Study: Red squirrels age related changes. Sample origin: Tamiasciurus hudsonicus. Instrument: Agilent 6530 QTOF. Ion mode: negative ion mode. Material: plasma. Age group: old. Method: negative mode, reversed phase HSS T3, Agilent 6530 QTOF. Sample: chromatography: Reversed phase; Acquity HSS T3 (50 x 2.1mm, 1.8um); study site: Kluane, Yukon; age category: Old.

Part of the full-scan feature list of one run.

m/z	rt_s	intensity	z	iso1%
465.271	1296	1.8e3	-	-
378.153	1296	1.7e3	-	-
329.189	1296	7.1e3	1	21
361.201	1296	5.1e3	1	28
793.439	1296	4.8e3	1	49
337.237	1296	3.8e3	1	22
393.141	1296	2.1e3	-	-
351.175	1296	2.0e3	1	26
621.397	1297	1.8e3	-	-
631.387	1298	1.6e3	-	-
580.290	1298	3.6e3	1	31
102.951	1298	2.0e3	-	-
502.271	1299	7.6e3	1	26
173.926	1299	2.3e3	-	-
484.305	1299	4.3e3	-	-
525.341	1299	2.4e3	1	38
485.269	1299	1.9e3	-	-
299.152	1300	1.7e3	-	-
431.205	1300	1.5e3	-	-
414.129	1300	1.3e3	-	-
455.248	1300	1.3e3	-	-
875.442	1300	3.9e3	1	48
475.292	1300	1.9e3	1	50
417.228	1301	2.2e3	-	-
102.954	1301	2.0e3	-	-
649.395	1301	1.5e3	-	-
317.212	1301	6.3e3	1	21
359.227	1301	2.1e3	1	28
385.213	1301	1.9e3	1	19
329.190	1302	4.8e3	-	-
379.215	1302	2.8e3	-	-
431.280	1302	2.4e3	-	-
419.245	1302	1.5e3	-	-
364.222	1302	1.2e3	-	-
375.239	1302	7.8e3	-	-
331.211	1302	4.9e3	-	-
347.200	1302	2.7e3	-	-
295.381	1302	1.7e3	-	-
357.209	1302	1.4e3	-	-
333.205	1303	6.5e3	1	20
552.286	1303	3.1e3	1	35
199.170	1303	1.5e3	-	-
269.211	1303	4.2e3	1	17
481.284	1303	2.2e3	-	-
110.976	1303	1.8e3	-	-
630.303	1303	1.3e3	-	-
528.286	1304	3.3e3	1	29
277.145	1304	3.0e3	-	-
467.300	1304	2.4e3	1	33
102.954	1304	2.2e3	-	-
248.961	1304	1.8e3	-	-
223.170	1305	6.6e3	1	17
474.264	1305	3.0e3	-	-
145.050	1305	1.5e3	-	-
381.262	1305	3.8e3	1	23
401.232	1305	2.7e3	-	-
146.925	1305	1.3e3	-	-
299.223	1306	4.8e3	-	-
407.259	1306	1.7e3	-	-
397.216	1306	1.6e3	-	-
407.253	1307	1.4e3	-	-
136.892	1307	1.8e3	-	-
369.235	1307	1.8e3	-	-
291.195	1307	1.7e3	-	-
550.284	1307	1.5e3	-	-
353.189	1307	1.2e3	-	-
298.156	1308	4.7e3	-	-
867.474	1308	3.4e3	1	54
427.261	1308	5.5e3	1	32
459.273	1308	3.6e3	-	-
437.289	1308	3.6e3	1	28
699.380	1308	3.2e3	1	49
433.221	1308	2.1e3	-	-
449.246	1308	1.9e3	-	-
102.950	1308	1.7e3	-	-
767.456	1308	1.7e3	1	48
697.365	1308	1.4e3	-	-
335.218	1309	2.7e3	-	-
431.313	1309	2.4e3	1	33
211.170	1309	2.1e3	-	-
365.230	1309	6.5e3	1	24
479.332	1309	1.6e3	-	-
403.148	1309	1.5e3	-	-
264.161	1309	1.4e3	-	-
377.190	1310	4.0e3	-	-
586.315	1310	3.4e3	1	33
446.228	1310	2.7e3	-	-
402.151	1310	2.3e3	-	-
809.466	1310	1.6e3	-	-
623.380	1310	1.6e3	-	-
436.197	1310	1.5e3	-	-
245.175	1310	4.7e3	-	-
328.099	1310	3.9e3	-	-
320.068	1310	3.7e3	-	-
335.146	1310	3.5e3	-	-
421.330	1310	3.4e3	-	-
300.098	1310	3.4e3	1	27
419.156	1310	2.7e3	-	-
343.227	1310	2.6e3	1	31
550.309	1310	2.6e3	-	-
399.347	1310	1.8e3	-	-
551.298	1310	1.7e3	-	-
347.103	1310	1.7e3	-	-
134.893	1311	4.2e3	-	-
407.249	1311	4.0e3	-	-
693.423	1311	3.6e3	1	54
257.129	1311	2.7e3	-	-
837.488	1311	1.4e3	-	-
215.032	1311	1.3e3	-	-
399.213	1311	6.0e3	1	23
381.254	1311	2.0e3	-	-
806.505	1311	1.4e3	-	-
502.291	1311	1.4e3	-	-
735.388	1312	6.2e3	1	49
630.304	1312	5.3e3	-	-
429.195	1312	4.2e3	-	-
777.353	1312	3.2e3	1	62
284.223	1312	2.4e3	-	-
359.114	1312	2.0e3	-	-
122.993	1312	1.3e3	-	-
421.164	1312	1.3e3	-	-
58.997	1312	1.3e3	-	-
516.288	1312	2.3e3	-	-
813.401	1312	2.3e3	-	-
620.280	1312	1.7e3	-	-
634.249	1312	1.6e3	-	-
313.238	1313	5.5e3	1	26
814.553	1313	2.7e3	-	-
285.242	1313	2.5e3	-	-
385.205	1313	2.4e3	-	-
848.541	1313	1.7e3	1	77
834.525	1313	1.3e3	1	75
449.152	1313	7.3e3	-	-
606.306	1313	4.3e3	-	-
465.279	1313	2.9e3	1	40
411.071	1313	1.8e3	-	-
894.518	1314	7.4e3	1	58
474.263	1314	6.7e3	-	-
790.557	1314	3.1e3	1	49
824.541	1314	2.7e3	1	48
475.273	1314	2.0e3	-	-
858.521	1314	2.0e3	1	74
709.152	1314	2.0e3	-	-
739.413	1314	1.8e3	1	52
717.405	1314	1.3e3	1	64
446.193	1314	7.5e3	-	-
731.417	1314	4.6e3	1	46
743.273	1314	3.9e3	1	43
478.297	1314	2.1e3	-	-
492.145	1314	1.7e3	-	-
624.263	1314	1.5e3	1	55
695.418	1314	1.4e3	1	43
514.177	1314	1.3e3	-	-
475.132	1315	3.9e3	1	40
531.135	1315	3.8e3	1	42
838.338	1315	3.4e3	-	-
447.190	1315	3.1e3	1	27
153.869	1315	2.9e3	-	-
505.074	1315	2.8e3	-	-
494.108	1315	2.6e3	-	-
534.094	1315	2.5e3	-	-
675.361	1315	2.3e3	1	41
503.143	1315	2.2e3	-	-
440.194	1315	2.0e3	-	-
155.865	1315	1.6e3	-	-
512.097	1315	1.3e3	-	-
507.149	1315	3.8e3	-	-
510.321	1315	3.5e3	1	36
842.526	1315	3.2e3	1	46
357.263	1315	2.8e3	-	-
845.375	1315	2.7e3	1	43
835.349	1315	2.7e3	-	-
334.222	1315	2.3e3	-	-
517.115	1315	2.1e3	1	39
536.089	1315	1.8e3	-	-
525.133	1315	1.7e3	-	-
462.180	1315	1.4e3	-	-
513.175	1316	5.3e3	-	-
697.420	1316	3.7e3	-	-
506.130	1316	3.5e3	-	-
335.219	1316	3.3e3	1	29
450.263	1316	3.2e3	-	-
610.246	1316	2.1e3	-	-
727.445	1316	2.0e3	-	-
928.481	1316	1.5e3	-	-
749.426	1316	1.4e3	-	-
938.504	1316	1.4e3	-	-
700.388	1316	1.3e3	-	-
271.227	1316	5.0e3	1	16
305.247	1316	1.9e3	-	-
405.265	1316	1.7e3	-	-
581.163	1316	1.7e3	-	-
370.216	1316	1.4e3	-	-
319.226	1317	5.0e3	1	20
371.224	1317	1.9e3	-	-
596.281	1317	1.4e3	-	-
607.311	1317	1.3e3	-	-
433.219	1317	1.2e3	-	-
401.255	1317	4.4e3	1	25
497.291	1317	1.9e3	-	-
433.296	1318	2.4e3	-	-
288.619	1318	2.0e3	-	-
269.212	1318	4.4e3	-	-
479.336	1318	3.9e3	-	-
465.282	1318	2.4e3	-	-
573.341	1318	1.8e3	1	38
477.288	1318	1.6e3	-	-
890.540	1318	1.3e3	-	-
487.307	1319	5.9e3	1	34
293.213	1319	4.5e3	1	22
321.242	1319	2.9e3	-	-
896.530	1319	2.7e3	1	49
655.396	1320	4.1e3	-	-
859.456	1320	3.9e3	-	-
814.558	1320	2.4e3	-	-
702.342	1320	2.3e3	-	-
635.417	1320	7.7e3	1	43
622.292	1320	6.5e3	1	28
636.261	1320	6.4e3	1	43
650.277	1320	5.9e3	1	44
504.310	1320	5.3e3	1	35
677.895	1320	2.9e3	2	122
694.291	1320	2.7e3	-	-
690.277	1320	1.9e3	1	44
768.299	1320	1.7e3	-	-
762.276	1320	1.5e3	-	-
424.155	1321	1.4e3	-	-
836.543	1321	5.5e3	-	-
418.230	1321	3.6e3	2	62
134.864	1321	2.0e3	-	-
416.337	1321	1.8e3	-	-
257.204	1321	1.8e3	-	-
449.292	1321	1.4e3	-	-
385.205	1322	7.4e3	1	26
995.610	1322	4.4e3	1	67
331.210	1322	4.1e3	-	-
314.119	1322	4.1e3	1	33
337.237	1322	4.0e3	-	-
173.926	1322	3.2e3	-	-
860.535	1322	2.8e3	-	-
406.308	1322	2.6e3	-	-
657.345	1322	2.2e3	-	-
674.276	1322	2.1e3	-	-
595.298	1322	2.0e3	1	38
798.524	1322	1.9e3	-	-
701.334	1322	1.8e3	-	-
387.221	1322	1.5e3	-	-
466.293	1322	1.4e3	-	-
507.324	1322	1.4e3	-	-
355.189	1322	3.6e3	-	-
594.305	1322	3.5e3	-	-
957.599	1322	3.4e3	1	66
215.032	1322	2.5e3	-	-
544.270	1322	2.3e3	1	40
117.928	1322	2.0e3	-	-
660.263	1322	2.0e3	1	54
128.950	1322	2.0e3	-	-
285.117	1322	1.8e3	-	-
389.245	1322	1.5e3	-	-
646.291	1322	1.5e3	-	-
375.175	1322	1.4e3	-	-
361.237	1322	1.3e3	-	-
598.253	1322	1.3e3	-	-
717.334	1323	7.4e3	1	62
381.260	1323	6.5e3	1	26
753.385	1323	4.1e3	1	47
747.361	1323	2.5e3	-	-
119.908	1323	2.3e3	-	-
613.331	1323	2.2e3	-	-
746.337	1323	2.0e3	-	-
744.275	1323	1.6e3	-	-
742.273	1323	1.6e3	-	-
736.306	1323	1.6e3	-	-
98.939	1323	1.5e3	-	-
409.228	1323	1.4e3	-	-
380.257	1323	7.5e3	-	-
450.335	1323	3.5e3	-	-
129.936	1323	3.3e3	-	-
460.364	1323	3.2e3	-	-
347.255	1323	2.5e3	-	-
399.202	1323	1.5e3	-	-
743.340	1323	1.4e3	-	-
310.176	1323	1.4e3	-	-
373.092	1323	1.3e3	-	-
524.279	1324	5.7e3	1	38
163.897	1324	2.7e3	-	-
568.270	1324	2.2e3	-	-
932.524	1324	2.0e3	-	-
864.526	1324	1.6e3	-	-
498.320	1324	1.3e3	-	-
552.330	1324	3.3e3	1	46
248.961	1324	1.9e3	-	-
146.925	1324	1.4e3	-	-
309.175	1325	6.3e3	-	-
407.286	1325	2.4e3	-	-
411.232	1325	2.1e3	-	-
242.944	1325	1.3e3	-	-
889.539	1325	1.2e3	-	-
784.425	1325	1.2e3	-	-
931.520	1325	2.9e3	-	-
768.432	1325	1.7e3	-	-
180.973	1325	1.4e3	-	-
822.437	1325	1.3e3	-	-
682.393	1326	5.0e3	1	40
389.163	1326	4.0e3	-	-
335.221	1326	3.9e3	1	20
575.357	1326	1.4e3	-	-
435.309	1326	2.4e3	-	-
351.253	1326	2.0e3	-	-
824.450	1326	1.5e3	-	-
363.237	1326	1.5e3	-	-
636.262	1327	6.7e3	1	37
269.212	1327	6.6e3	1	15
622.292	1327	5.4e3	1	28
700.309	1327	5.0e3	1	36
345.244	1327	2.6e3	1	24
694.289	1327	2.6e3	1	42
690.279	1327	1.9e3	-	-
621.365	1327	1.8e3	-	-
840.510	1327	7.3e3	1	50
650.277	1327	6.9e3	1	40
227.201	1327	5.8e3	1	20
737.448	1327	4.2e3	1	48
816.573	1327	3.2e3	1	40
790.527	1327	2.7e3	-	-
342.113	1327	1.6e3	-	-
426.171	1327	1.4e3	-	-
864.540	1327	1.3e3	-	-
383.227	1328	1.8e3	1	36
361.121	1328	1.6e3	-	-
732.519	1328	1.6e3	-	-
447.189	1328	1.5e3	-	-
386.198	1329	3.9e3	-	-
613.342	1329	3.3e3	-	-
405.142	1329	2.9e3	-	-
581.316	1329	2.1e3	-	-
675.408	1329	2.0e3	-	-
279.231	1329	1.6e3	-	-
407.279	1329	1.4e3	-	-
368.250	1329	1.3e3	-	-
528.310	1329	3.1e3	1	41
843.586	1329	1.4e3	-	-
341.213	1330	5.6e3	1	32
656.320	1330	4.4e3	1	39
479.313	1330	2.4e3	-	-
405.265	1330	2.1e3	-	-
674.281	1330	1.7e3	1	46
768.517	1330	1.3e3	-	-
576.207	1330	1.2e3	-	-
864.518	1330	2.0e3	1	59
860.540	1330	1.3e3	-	-
568.269	1331	3.1e3	-	-
431.313	1331	2.6e3	1	29
622.296	1331	1.9e3	-	-
323.251	1331	1.6e3	-	-
480.310	1331	5.7e3	1	34
794.590	1331	5.5e3	1	53
626.277	1331	4.4e3	1	42
382.183	1331	1.7e3	-	-
530.503	1331	1.4e3	-	-
367.245	1332	7.6e3	1	22
816.509	1332	7.5e3	1	49
712.404	1332	5.7e3	1	37
351.254	1332	3.7e3	1	26
311.253	1332	1.6e3	-	-
455.265	1332	1.6e3	-	-
179.056	1332	1.6e3	-	-
728.406	1332	1.4e3	-	-
762.417	1332	5.1e3	1	47
598.290	1332	3.2e3	-	-
659.413	1332	1.9e3	-	-
742.412	1332	1.7e3	1	50
335.229	1333	5.0e3	1	24
349.238	1333	4.6e3	1	33
888.536	1333	3.6e3	1	40
257.212	1333	4.4e3	1	21
798.444	1333	3.5e3	1	47
281.173	1333	3.0e3	-	-
342.115	1333	2.9e3	-	-
710.390	1333	2.7e3	1	48
780.423	1333	2.2e3	1	43
864.528	1333	1.8e3	-	-
427.188	1333	1.5e3	-	-
313.112	1333	1.5e3	-	-
889.530	1333	1.5e3	1	80
620.322	1333	1.4e3	-	-
812.457	1333	1.4e3	-	-
788.433	1334	4.1e3	1	48
766.419	1334	2.3e3	1	37
379.272	1334	2.2e3	-	-
595.382	1334	2.1e3	1	42
778.419	1334	1.6e3	-	-
727.412	1334	1.5e3	-	-
736.405	1334	1.4e3	-	-
724.397	1334	1.3e3	-	-
102.933	1334	1.3e3	-	-
866.508	1334	1.3e3	-	-
317.212	1334	7.4e3	1	23
580.316	1334	3.3e3	-	-
174.956	1334	3.1e3	-	-
